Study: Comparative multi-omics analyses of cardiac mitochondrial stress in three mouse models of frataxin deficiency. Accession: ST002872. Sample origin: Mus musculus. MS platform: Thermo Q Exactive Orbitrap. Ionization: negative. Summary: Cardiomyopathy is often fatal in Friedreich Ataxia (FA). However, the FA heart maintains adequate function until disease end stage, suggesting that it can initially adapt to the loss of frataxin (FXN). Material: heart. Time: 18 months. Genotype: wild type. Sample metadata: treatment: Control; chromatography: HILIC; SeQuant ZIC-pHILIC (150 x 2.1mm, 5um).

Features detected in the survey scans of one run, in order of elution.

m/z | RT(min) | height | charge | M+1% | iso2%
263.054 | 7.68 | 2.4e4 | - | - | -
173.045 | 7.71 | 6.0e4 | - | - | -
288.120 | 7.71 | 2.6e4 | - | - | -
142.998 | 7.73 | 2.9e5 | - | - | -
163.061 | 7.73 | 2.4e5 | - | - | -
285.086 | 7.73 | 1.4e5 | 1 | 15 | -
302.099 | 7.73 | 8.5e4 | - | - | -
94.990 | 7.73 | 7.3e4 | - | - | -
367.089 | 7.73 | 4.6e4 | - | - | -
278.055 | 7.73 | 3.5e4 | - | - | -
307.068 | 7.73 | 2.2e4 | - | - | -
226.012 | 7.75 | 2.7e5 | 1 | 10 | 33
112.988 | 7.75 | 1.2e5 | - | - | -
312.112 | 7.75 | 8.8e4 | - | - | -
114.936 | 7.75 | 7.8e4 | - | - | -
282.119 | 7.75 | 7.1e4 | - | - | -
226.057 | 7.75 | 6.1e4 | - | - | -
373.077 | 7.75 | 3.4e4 | - | - | -
190.036 | 7.77 | 1.9e5 | - | - | -
340.071 | 7.77 | 6.7e4 | - | - | -
371.149 | 7.77 | 6.5e4 | - | - | -
290.055 | 7.77 | 6.4e4 | - | - | -
206.002 | 7.77 | 5.8e4 | - | - | -
454.061 | 7.77 | 4.7e4 | - | - | -
322.060 | 7.77 | 3.3e4 | - | - | -
165.077 | 7.77 | 2.8e4 | - | - | -
208.000 | 7.77 | 2.7e4 | - | - | -
536.064 | 7.77 | 2.4e4 | - | - | -
233.022 | 7.79 | 9.3e4 | - | - | -
319.077 | 7.79 | 6.4e4 | - | - | -
312.050 | 7.79 | 4.6e4 | - | - | -
188.036 | 7.79 | 3.4e4 | - | - | -
237.008 | 7.79 | 3.3e4 | - | - | -
322.009 | 7.79 | 2.8e4 | - | - | -
178.009 | 7.79 | 2.7e4 | - | - | -
394.053 | 7.79 | 2.4e4 | - | - | -
228.000 | 7.81 | 1.2e5 | - | - | -
147.066 | 7.81 | 6.5e4 | - | - | -
372.058 | 7.81 | 4.9e4 | - | - | -
149.990 | 7.81 | 4.4e4 | - | - | -
260.021 | 7.81 | 3.4e4 | - | - | -
370.045 | 7.81 | 2.8e4 | - | - | -
180.030 | 7.81 | 2.3e4 | - | - | -
125.900 | 7.81 | 2.0e4 | - | - | -
179.017 | 7.84 | 4.0e4 | - | - | -
174.012 | 7.84 | 3.6e4 | - | - | -
292.031 | 7.84 | 3.5e4 | - | - | -
200.000 | 7.84 | 3.5e4 | - | - | -
79.957 | 7.84 | 2.8e4 | - | - | -
220.083 | 7.84 | 2.1e4 | - | - | -
112.012 | 7.84 | 2.1e4 | - | - | -
282.003 | 7.84 | 2.0e4 | - | - | -
141.011 | 7.86 | 4.0e4 | - | - | -
262.996 | 7.86 | 3.4e4 | - | - | -
177.032 | 7.86 | 2.4e4 | - | - | -
205.072 | 7.86 | 2.0e4 | - | - | -
149.988 | 7.88 | 5.1e4 | - | - | -
179.014 | 7.88 | 2.3e4 | - | - | -
224.023 | 7.88 | 2.0e4 | - | - | -
122.025 | 7.90 | 1.6e5 | - | - | -
236.992 | 7.90 | 5.4e4 | - | - | -
163.025 | 7.90 | 4.7e4 | - | - | -
116.043 | 7.90 | 2.2e4 | - | - | -
119.039 | 7.92 | 3.5e4 | - | - | -
242.065 | 7.92 | 2.6e4 | - | - | -
141.012 | 7.92 | 2.5e4 | - | - | -
177.048 | 7.92 | 2.4e4 | - | - | -
352.091 | 7.95 | 2.3e4 | - | - | -
83.014 | 7.95 | 2.2e4 | - | - | -
368.977 | 7.95 | 2.1e4 | - | - | -
290.945 | 7.97 | 5.0e4 | - | - | -
195.906 | 7.97 | 4.5e4 | - | - | -
141.023 | 7.97 | 3.7e4 | - | - | -
101.981 | 7.97 | 2.1e4 | - | - | -
365.031 | 7.99 | 1.5e5 | 1 | 24 | -
89.002 | 7.99 | 6.6e4 | - | - | -
262.955 | 7.99 | 3.1e4 | - | - | -
150.042 | 7.99 | 2.5e4 | - | - | -
305.023 | 8.01 | 1.5e5 | - | - | -
352.105 | 8.01 | 9.7e4 | - | - | -
263.012 | 8.01 | 8.0e4 | - | - | -
529.038 | 8.01 | 4.1e4 | - | - | -
330.060 | 8.01 | 2.7e4 | - | - | -
469.029 | 8.01 | 2.5e4 | - | - | -
448.037 | 8.01 | 2.3e4 | - | - | -
211.020 | 8.01 | 2.3e4 | - | - | -
343.050 | 8.03 | 3.6e4 | - | - | -
410.987 | 8.03 | 2.6e4 | - | - | -
187.032 | 8.05 | 1.2e5 | - | - | -
89.033 | 8.05 | 7.9e4 | - | - | -
328.984 | 8.05 | 4.5e4 | - | - | -
234.135 | 8.05 | 3.4e4 | - | - | -
269.979 | 8.05 | 3.1e4 | - | - | -
395.042 | 8.05 | 2.7e4 | - | - | -
290.983 | 8.05 | 2.6e4 | - | - | -
203.014 | 8.05 | 2.5e4 | - | - | -
177.957 | 8.05 | 2.4e4 | - | - | -
447.035 | 8.07 | 1.2e5 | - | - | -
129.017 | 8.07 | 1.0e5 | - | - | -
146.082 | 8.07 | 7.6e4 | - | - | -
